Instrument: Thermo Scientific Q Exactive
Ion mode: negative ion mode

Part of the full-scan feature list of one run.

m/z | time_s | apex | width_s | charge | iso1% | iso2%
179.842 | 194 | 5.5e4 | 11 | - | - | -
237.861 | 194 | 4.5e4 | 9 | - | - | -
143.035 | 194 | 4.2e4 | 186 | - | - | -
179.955 | 194 | 3.5e4 | 27 | - | - | -
185.865 | 194 | 3.5e4 | 16 | - | - | -
195.933 | 194 | 3.1e4 | 20 | - | - | -
192.876 | 194 | 3.0e4 | 5 | - | - | -
222.830 | 194 | 3.0e4 | 7 | - | - | -
191.858 | 195 | 2.3e5 | 4 | - | - | -
225.926 | 195 | 1.9e5 | 33 | - | - | -
134.865 | 195 | 1.2e5 | 44 | - | - | -
255.822 | 195 | 1.2e5 | 7 | - | - | -
165.020 | 195 | 1.0e5 | 135 | - | - | -
257.819 | 195 | 1.0e5 | 8 | - | - | -
153.922 | 195 | 1.0e5 | 16 | - | - | -
262.883 | 195 | 4.4e4 | 11 | - | - | -
195.851 | 195 | 3.8e4 | 10 | - | - | -
251.148 | 195 | 3.3e4 | 138 | - | - | -
320.842 | 195 | 3.2e4 | 5 | - | - | -
264.880 | 195 | 2.9e4 | 11 | - | - | -
224.827 | 195 | 2.9e4 | 5 | - | - | -
143.021 | 196 | 1.2e5 | 59 | - | - | -
218.877 | 196 | 1.2e5 | 8 | - | - | -
159.879 | 196 | 1.2e5 | 14 | - | - | -
177.905 | 196 | 1.1e5 | 8 | - | - | -
161.876 | 196 | 7.8e4 | 13 | - | - | -
177.845 | 196 | 5.2e4 | 14 | - | - | -
214.884 | 196 | 5.2e4 | 8 | - | - | -
176.981 | 196 | 4.9e4 | 64 | - | - | -
235.864 | 196 | 4.0e4 | 9 | - | - | -
259.816 | 196 | 3.9e4 | 7 | - | - | -
322.839 | 196 | 3.1e4 | 10 | - | - | -
143.865 | 196 | 6.9e4 | 14 | - | - | -
132.921 | 196 | 4.0e4 | 12 | - | - | -
194.906 | 196 | 2.7e4 | 8 | - | - | -
118.993 | 197 | 1.8e5 | 12 | - | - | -
140.963 | 197 | 1.1e5 | 21 | - | - | -
105.954 | 197 | 7.1e4 | 50 | - | - | -
277.067 | 197 | 5.3e4 | 15 | - | - | -
150.948 | 197 | 4.7e4 | 18 | - | - | -
